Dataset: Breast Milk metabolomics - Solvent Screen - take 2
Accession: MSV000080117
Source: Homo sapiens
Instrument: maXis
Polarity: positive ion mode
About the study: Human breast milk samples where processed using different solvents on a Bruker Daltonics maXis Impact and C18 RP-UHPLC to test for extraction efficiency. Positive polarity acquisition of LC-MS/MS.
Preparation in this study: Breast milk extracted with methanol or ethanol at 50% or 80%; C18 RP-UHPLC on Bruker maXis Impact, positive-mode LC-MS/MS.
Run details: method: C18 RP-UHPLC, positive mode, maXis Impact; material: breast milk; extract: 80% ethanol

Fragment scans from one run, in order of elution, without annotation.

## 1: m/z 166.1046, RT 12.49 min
124.093|100
107.063|24
125.093|11
84.065|9
119.962|8

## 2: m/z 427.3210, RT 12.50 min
427.320|100
165.099|12
179.131|10
412.655|9
90.982|8
343.960|7
290.980|7
368.202|7
191.115|7
237.170|6
361.186|6
424.224|6
153.078|6
359.235|6
407.325|6
377.352|6
407.229|6
425.310|6
361.984|6
365.115|6
387.014|6
383.249|5
383.307|5
283.045|5
424.408|5
311.079|5
357.294|5

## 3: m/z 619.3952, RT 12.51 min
619.394|100
573.380|26
617.431|17
574.402|16
158.973|10
594.430|10
214.860|9
335.208|9
612.885|9
254.768|9
572.945|9
393.978|9
453.049|9
384.020|9
617.580|8
247.941|8
579.693|8
200.069|8
115.077|8
594.917|8
340.991|8
540.035|7
383.018|7
272.128|7
337.352|7
364.260|7
480.034|7
175.112|7
249.038|7
515.002|7
578.999|7
397.031|6
465.382|6
184.897|6
308.043|6
317.143|6

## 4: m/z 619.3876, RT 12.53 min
619.393|100
573.381|25
149.965|11
183.071|11
464.278|10
617.437|10
594.425|10
318.034|10
329.979|10
540.037|10
575.405|10
234.041|10
206.971|9
413.982|9
515.338|9
187.084|9
341.206|9
579.030|9
411.987|8
157.008|8
407.251|8
516.341|8
267.949|8
366.130|8
558.990|8
608.039|8
184.994|8
271.131|8
617.503|8
235.067|7
235.152|7
476.007|7
309.971|7
331.964|7
349.028|7
353.081|7

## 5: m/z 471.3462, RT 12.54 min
471.347|100
469.364|9
427.289|9
186.202|9
285.984|8
260.125|8
387.752|7
444.272|7
115.993|7
195.125|7
256.021|7
455.984|6
233.145|6
382.952|6
401.009|6
426.317|6
361.215|5
382.337|5
469.291|5
426.001|5
358.029|5
425.312|5
376.019|5
284.014|4
387.967|4
405.988|4
469.411|4
149.068|4
466.212|4
387.200|4
467.703|4
385.203|4
469.179|4
291.175|4

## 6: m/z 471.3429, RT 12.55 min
471.348|100
117.092|11
469.343|10
182.968|8
177.113|8
132.994|8
323.170|7
431.013|7
468.528|7
117.963|7
401.016|6
427.347|6
331.131|6
429.318|6
297.010|6
447.226|6
258.767|6
427.285|6
261.325|5
425.340|5
360.017|5
302.986|5
379.326|5
425.295|5
451.296|5
336.890|4
428.277|4
429.083|4
341.129|4

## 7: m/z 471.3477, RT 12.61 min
471.348|100
425.403|9
106.969|9
391.027|9
119.969|9
303.025|7
72.895|7
244.991|7
292.963|7
117.961|7
206.892|7
328.969|6
358.229|6
456.227|6
405.201|6
417.084|6
431.056|6
157.048|6
305.984|5
186.908|5
469.335|5
334.036|5
379.014|5
469.417|5
425.026|5
405.056|4
170.019|4
302.987|4

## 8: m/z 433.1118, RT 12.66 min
365.120|100
366.119|34
119.088|24
430.320|11
366.045|11
107.053|11
188.119|11
305.106|11
167.074|10
269.987|10
287.001|10
184.894|10
298.041|9
204.065|9
275.315|9
129.058|9
267.062|9
347.115|9
368.311|9
197.041|9
355.217|8
367.709|8
179.048|8
431.281|8
135.008|7
242.975|7
367.122|7
177.024|7
387.189|7
418.143|7
226.964|6
389.147|6
283.071|6
348.123|6
245.853|5
265.035|5

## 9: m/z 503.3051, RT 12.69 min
503.302|100
365.117|32
457.298|16
200.085|9
366.126|9
458.297|9
140.081|8
183.076|8
334.993|8
458.341|8
439.213|8
501.364|8
190.982|7
399.254|7
356.801|7
401.273|7
433.019|6
426.844|6
110.864|6
266.011|5
411.274|5
307.708|5
459.303|5
306.092|5
351.217|5
177.019|5
366.967|5
197.002|5
173.948|5
265.081|5
425.842|5
303.821|5
215.892|4
457.355|4
481.839|4
295.196|4

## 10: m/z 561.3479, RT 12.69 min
559.405|100
561.351|95
559.541|51
515.336|27
310.318|20
141.055|14
305.105|14
538.309|14
158.965|13
365.123|13
224.995|13
530.743|12
559.279|12
299.311|12
557.114|12
421.162|12
295.096|11
242.302|11
97.067|11
431.729|10
476.985|10
488.380|10
139.048|10
206.055|10
391.048|10
154.973|10
229.096|10
510.316|10
365.167|10
259.120|10
494.091|9
516.337|9
397.336|9
559.778|8
299.168|8
498.910|8

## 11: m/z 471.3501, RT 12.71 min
471.351|100
107.977|9
90.978|8
165.013|7
405.182|7
236.763|7
162.999|6
304.995|6
297.950|6
369.229|6
400.044|6
174.056|6
322.019|6
185.062|5
427.279|5
65.046|5
353.005|5
425.317|5
404.990|5
455.249|5
427.330|5
467.233|5
201.047|4
366.161|4
229.003|4
332.372|4
213.156|4
386.991|4
403.164|4
469.432|4
400.195|4
423.026|4
469.332|4
108.106|3

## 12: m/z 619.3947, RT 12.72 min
619.396|100
573.378|17
115.079|13
305.012|12
515.344|12
279.106|12
359.247|11
617.428|11
347.117|11
316.167|10
317.172|10
530.017|10
573.922|10
315.002|9
575.394|9
203.036|9
268.107|9
296.777|8
345.167|8
242.289|8
377.009|8
379.128|8
574.385|8
616.494|8
551.069|8
256.312|8
314.007|8
153.985|8
358.212|8
275.983|8
315.203|8
413.993|8
236.999|7
247.225|7
525.240|7
135.085|7

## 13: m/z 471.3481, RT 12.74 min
471.348|100
469.344|15
344.167|12
133.089|11
135.016|11
235.136|11
171.014|10
426.305|9
90.978|9
259.118|9
230.954|9
425.991|9
429.293|9
269.039|8
195.129|8
321.046|7
453.253|7
424.970|7
241.053|7
282.036|7
413.011|7
427.014|7
453.033|7
184.895|6
190.978|6
330.309|6
304.988|6
468.385|6
449.005|6
431.000|6
340.210|5
283.181|4

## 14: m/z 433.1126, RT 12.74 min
365.120|100
367.134|14
366.125|11
177.024|11
364.766|7
305.669|7
132.977|6
91.043|6
222.993|6
163.007|6
206.076|6
306.096|6
335.223|5
211.011|5
270.992|5
150.061|5
231.102|5
205.172|5
305.103|5
430.311|5
347.107|5
119.084|5
242.289|5
268.123|4
415.248|4
431.283|4
201.004|4
369.279|4
267.046|4
115.964|4
131.977|4
209.095|4
157.985|4
186.985|3
216.019|3
367.048|3

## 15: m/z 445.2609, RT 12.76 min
445.263|100
341.207|24
400.256|17
399.249|16
443.311|11
299.161|9
173.090|9
164.013|9
237.973|8
279.016|8
333.192|8
343.206|8
240.982|8
401.278|8
170.965|7
352.695|7
405.391|7
289.074|7
140.075|7
220.988|7
295.194|7
110.041|6
351.039|6
355.261|6
140.047|6
247.041|6
318.157|6
151.078|6
307.064|6
342.208|6
257.119|6
277.114|6
226.133|6
329.223|6
217.063|6
365.121|5

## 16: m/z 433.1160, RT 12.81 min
365.125|100
366.128|16
367.127|13
430.306|13
177.023|11
119.091|10
431.277|9
405.128|9
215.039|9
348.995|9
222.039|8
114.035|8
181.947|8
431.208|8
163.015|7
216.043|7
366.174|7
331.237|7
347.123|7
129.091|7
159.009|7
189.011|7
392.157|6
267.059|6
158.973|6
431.245|6
133.000|6
387.251|6
283.094|6
209.142|5
296.995|5
431.314|5
185.069|5
240.813|5
184.893|5
203.069|5

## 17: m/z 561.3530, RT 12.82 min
561.353|100
559.548|57
559.409|51
515.350|10
139.077|8
365.127|8
223.154|8
297.296|7
549.170|7
198.931|7
116.977|7
422.987|7
323.001|6
516.346|6
516.409|6
237.104|6
273.112|6
493.922|6
349.775|6
256.247|6
537.395|6
310.326|5
456.953|5
514.257|5
190.056|5
282.291|5
411.285|5
491.068|5
326.137|5
257.171|5
458.311|5
290.914|5
558.494|5
281.310|5
523.036|5
357.210|5

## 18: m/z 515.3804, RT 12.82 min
515.379|100
513.534|14
411.299|13
469.335|13
123.088|10
217.099|10
349.158|10
257.276|9
447.038|8
253.882|8
273.122|8
115.973|8
303.685|8
239.141|8
240.977|8
414.991|8
513.437|8
265.005|7
305.159|7
426.260|7
117.962|7
426.827|7
512.526|7
210.810|7
336.978|7
157.017|7
365.147|7
470.382|7
477.011|7
470.330|7
213.113|6
405.012|6
157.095|6
177.023|6
289.971|6
369.235|6

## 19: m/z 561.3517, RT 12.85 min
561.352|100
559.406|94
559.541|66
515.339|24
158.972|13
457.297|13
134.096|12
310.261|12
139.084|11
392.267|11
273.000|11
117.968|10
255.138|10
365.121|10
473.304|10
242.290|10
214.064|10
352.058|10
216.029|9
308.059|9
516.347|9
163.018|9
282.295|9
429.983|9
281.954|9
284.319|9
201.000|8
239.095|8
339.065|8
247.104|8
263.103|8
310.325|8
391.181|8
401.288|8
493.026|8
307.055|8

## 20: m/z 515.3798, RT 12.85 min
515.381|100
383.030|14
115.973|12
433.921|12
213.058|11
369.259|11
90.983|11
244.054|11
283.280|11
411.293|11
158.871|10
471.377|10
242.290|10
469.338|10
175.045|10
116.977|9
229.149|9
365.124|9
452.004|9
372.965|9
451.049|9
257.276|9
447.059|9
147.013|8
367.815|8
513.405|8
227.119|8
145.051|8
335.047|8
151.132|8
315.000|8
472.316|8
238.991|8
137.103|7
163.000|7
355.169|7

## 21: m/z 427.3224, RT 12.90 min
427.321|100
90.977|13
301.015|13
201.061|12
326.347|11
425.304|11
120.973|10
381.283|10
343.242|10
165.095|9
128.112|9
241.081|9
117.959|9
424.282|9
256.001|8
248.270|8
161.018|8
217.051|8
345.027|8
261.087|8
194.175|7
119.958|7
133.091|7
186.971|7
187.031|7
407.358|7
152.840|7
94.070|7
304.724|7
410.305|6
277.084|6
149.066|5

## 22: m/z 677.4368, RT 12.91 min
677.442|100
675.473|18
631.426|17
87.047|14
140.980|13
511.190|12
190.909|12
271.172|11
270.992|11
640.421|10
607.054|10
593.828|10
267.057|9
259.128|9
124.091|9
258.964|9
475.174|9
495.305|9
359.063|9
221.015|9
561.352|9
180.152|8
415.248|8
593.005|8
607.333|8
205.124|8
365.117|8
366.134|8
502.337|8
641.256|8
425.368|8
367.010|7
671.225|7
496.300|7
369.287|7
444.170|7

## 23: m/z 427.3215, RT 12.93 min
427.324|100
381.279|12
100.961|12
275.977|9
130.958|9
152.200|9
187.124|9
387.811|9
324.338|9
361.158|8
187.162|8
231.097|8
368.361|8
223.009|8
303.245|8
163.048|7
115.966|7
205.127|7
176.088|7
257.091|7
361.241|7
409.139|7
382.298|7
223.984|6
267.074|6
271.131|6
293.244|6
159.117|6
365.774|6
343.188|6
389.025|6
425.311|6
361.018|6
259.135|6
293.149|5
424.419|5

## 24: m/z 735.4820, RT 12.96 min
735.487|100
365.119|23
175.913|15
184.109|15
555.034|14
259.025|13
497.040|13
675.036|13
733.525|13
652.019|12
215.172|12
439.248|12
690.992|12
387.058|12
733.620|12
529.084|11
326.132|11
404.043|11
669.027|11
343.029|11
711.539|10
133.096|10
354.980|10
378.315|10
666.459|10
696.044|10
270.848|10
499.001|10
140.968|9
321.870|9
419.961|9
217.107|9
374.970|9
252.978|8
693.016|8
413.451|8

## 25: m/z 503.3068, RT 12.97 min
503.307|100
365.119|35
457.296|28
501.355|14
459.324|14
458.299|12
399.261|11
127.043|10
413.998|9
187.021|9
169.127|9
366.132|9
371.825|9
415.318|8
354.243|8
463.007|8
260.853|8
269.020|8
184.018|8
339.163|8
400.258|8
199.166|7
233.092|7
281.043|7
411.284|7
246.005|7
328.221|7
432.281|7
500.215|7
183.072|7
460.166|7
482.378|7
208.041|7
373.990|7
403.923|7
417.988|7

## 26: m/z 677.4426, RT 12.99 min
677.439|100
675.480|20
631.430|14
365.120|10
551.352|8
549.098|8
631.513|7
512.206|6
183.067|6
255.124|6
258.121|6
496.274|6
515.365|6
184.887|6
291.018|6
412.362|6
527.056|6
573.104|6
115.968|6
365.150|5
435.279|5
132.991|5
241.186|5
250.069|5
261.126|5
332.105|5
357.047|5
558.770|5
573.383|5
629.451|5
356.079|5
427.167|5
509.053|5
288.862|5
182.919|4
650.447|4

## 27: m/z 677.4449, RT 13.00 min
677.445|100
646.991|17
607.414|15
365.119|14
427.016|12
328.190|12
311.158|11
117.097|11
607.458|11
641.426|11
495.288|11
316.802|10
157.095|10
652.493|10
443.012|10
158.972|9
569.011|9
364.927|9
674.916|9
342.136|8
296.981|8
197.124|8
279.214|8
632.434|8
435.305|8
512.185|8
406.361|7
551.342|7
554.386|7
385.110|7
385.142|7
552.356|7
592.577|7
674.503|7
211.003|7
555.079|7

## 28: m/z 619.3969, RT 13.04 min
619.397|100
573.393|17
365.124|16
540.032|14
365.185|13
236.248|13
597.449|12
461.973|11
283.271|11
594.933|11
617.439|11
543.996|11
269.014|10
457.301|10
398.985|10
265.037|9
177.017|9
295.191|9
558.038|9
387.192|9
355.303|9
186.969|9
369.002|9
616.166|9
432.956|8
527.400|8
557.376|8
281.010|8
366.858|8
516.346|8
366.143|7
489.100|7
317.155|7
319.130|7
399.994|7
166.121|7

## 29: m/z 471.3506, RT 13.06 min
471.352|100
125.970|12
184.895|10
280.028|9
205.056|9
115.969|9
221.027|7
146.974|7
469.433|7
134.147|7
281.303|7
407.761|7
156.005|7
405.147|7
387.963|6
431.005|6
201.070|6
365.128|6
425.308|6
189.008|6
469.403|6
237.232|6
410.000|6
469.320|6
173.928|6
187.151|6
133.981|6
145.954|6
427.278|6
401.048|5
420.308|5
429.315|5
334.024|5
426.046|5
271.058|5
284.027|5

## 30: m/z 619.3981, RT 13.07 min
619.396|100
617.438|24
541.051|11
582.404|11
617.301|11
574.406|10
573.398|10
481.305|9
413.121|9
254.934|9
314.985|9
355.003|9
367.133|9
540.027|9
616.620|9
204.922|8
314.156|8
242.857|8
456.001|8
414.998|8
418.273|8
478.018|8
348.230|7
393.984|7
575.401|7
291.242|7
185.079|7
351.275|7
365.123|7
516.345|7
303.158|7
381.009|7
383.002|7
551.006|7
577.033|7
613.745|7

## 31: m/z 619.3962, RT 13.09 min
619.396|100
617.434|20
365.118|19
573.394|18
515.345|12
119.961|10
252.284|9
273.147|9
253.276|9
401.056|9
527.395|9
382.104|8
236.260|8
520.351|8
472.146|8
149.028|8
300.995|8
478.026|8
309.960|7
616.896|7
377.926|7
417.241|7
229.178|7
608.329|7
207.999|7
437.197|7
264.281|7
351.245|7
434.019|7
451.005|6
516.354|6
130.002|6
414.011|6
476.211|6
531.773|6
551.038|6

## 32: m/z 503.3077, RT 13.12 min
503.307|100
365.121|37
457.299|33
367.129|21
399.259|17
501.409|13
105.001|12
128.049|8
237.153|8
252.979|8
120.076|8
225.118|8
315.228|8
314.202|7
457.161|7
458.105|7
333.090|7
458.301|7
339.178|7
462.981|7
365.185|7
415.257|7
438.308|7
425.837|6
195.035|6
353.271|6
364.744|6
412.301|6
340.949|6
411.987|6
419.005|6
420.011|6
338.245|6
435.043|6
299.148|6
312.183|6

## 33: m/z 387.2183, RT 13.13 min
387.218|100
385.276|27
341.208|25
117.966|16
283.165|13
341.269|9
174.110|8
133.976|8
344.992|7
127.043|7
299.164|7
253.147|7
342.210|7
201.138|7
240.995|7
207.114|7
123.035|6
147.960|6
255.938|6
317.205|6
218.981|6
243.136|6
317.234|6
247.107|6
283.214|6
297.173|6
369.182|6
136.141|6
216.932|6
226.098|5
357.337|5
300.172|5
120.932|5
160.993|5
323.192|5
341.985|4

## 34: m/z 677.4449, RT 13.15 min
677.442|100
675.478|17
365.128|14
115.969|10
297.019|10
631.439|9
429.002|9
410.862|9
496.324|9
364.988|8
158.974|8
468.672|8
514.708|8
206.005|8
675.122|8
184.086|8
510.980|8
243.133|7
349.251|7
423.106|7
437.231|7
172.989|7
603.564|7
579.620|7
513.171|7
339.157|6
511.185|6
555.505|6
572.083|6
632.436|6
652.469|6
166.111|6
521.060|6
416.961|6
489.030|6
509.184|6

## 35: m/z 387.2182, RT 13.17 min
387.216|100
341.209|28
385.268|24
288.170|14
283.146|13
149.026|10
117.964|10
250.947|9
321.162|9
342.212|9
196.036|9
143.094|9
191.113|9
290.690|8
266.266|8
275.179|8
263.948|8
299.153|8
247.270|8
148.992|7
305.125|7
50.899|7
236.786|7
339.175|6
317.280|6
175.076|6
169.060|6
283.166|5
340.788|5
343.211|5
370.214|5
339.241|5
225.122|5
330.832|5
284.943|5
200.054|5

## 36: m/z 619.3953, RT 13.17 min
619.398|100
617.463|19
515.344|17
478.017|14
365.118|14
264.284|11
255.211|11
220.986|10
183.183|10
163.007|10
617.432|9
117.966|9
109.082|9
554.143|9
577.397|9
296.861|8
417.246|8
558.113|8
298.982|8
329.867|8
282.054|8
616.986|8
115.969|8
573.388|8
574.625|8
414.950|8
309.047|7
594.929|7
237.083|7
575.411|7
310.006|7
401.192|7
447.320|7
488.037|7
133.986|7
318.999|7

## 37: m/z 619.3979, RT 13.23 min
619.394|100
573.392|27
617.452|17
574.402|13
196.031|12
235.949|12
565.914|12
115.971|11
541.006|11
315.197|11
457.272|11
226.254|10
287.968|10
368.987|10
368.117|10
388.085|10
101.072|9
322.989|9
421.100|9
251.020|9
292.316|9
476.008|9
492.999|9
614.682|9
575.402|8
333.970|8
365.037|8
451.289|8
264.281|8
574.191|8
166.103|8
474.985|8
509.090|8
543.102|8
594.417|8
574.596|8

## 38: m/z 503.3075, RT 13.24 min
503.307|100
365.122|44
457.303|27
399.253|14
366.124|11
115.967|11
107.968|10
312.854|10
312.201|10
426.847|10
488.568|10
357.206|10
270.875|9
112.023|9
159.998|9
416.028|9
418.046|9
287.165|9
362.440|8
487.707|8
157.117|8
117.961|8
162.034|8
371.818|8
335.046|8
480.438|8
178.024|7
279.300|7
501.364|7
203.068|7
227.100|7
330.813|7
368.143|7
369.006|7
415.096|7
211.254|7

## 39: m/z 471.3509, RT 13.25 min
471.353|100
97.070|10
280.221|10
297.217|10
90.981|9
365.121|9
153.057|9
278.324|9
439.362|9
404.996|8
136.058|8
115.969|8
145.074|8
189.060|8
318.985|8
406.986|8
401.008|7
415.258|7
451.369|7
133.990|7
419.364|7
259.068|7
85.916|7
263.122|7
323.217|7
258.850|6
429.010|6
174.997|6
427.295|6
191.190|6
411.015|6
425.345|6
469.331|6
338.959|6
302.073|6
337.011|6

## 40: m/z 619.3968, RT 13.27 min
619.394|100
365.113|12
573.392|11
553.375|9
247.220|8
617.434|8
107.970|7
617.499|7
250.076|7
594.940|7
433.030|7
540.025|7
550.531|7
616.443|7
271.170|6
515.343|6
495.686|6
216.932|6
278.327|6
353.006|6
264.226|6
266.941|6
382.987|5
183.991|5
264.280|5
582.395|5
290.016|5
507.145|5
282.291|5
575.402|5
473.301|5
558.037|5
530.395|5
87.048|5
251.042|4
369.858|4
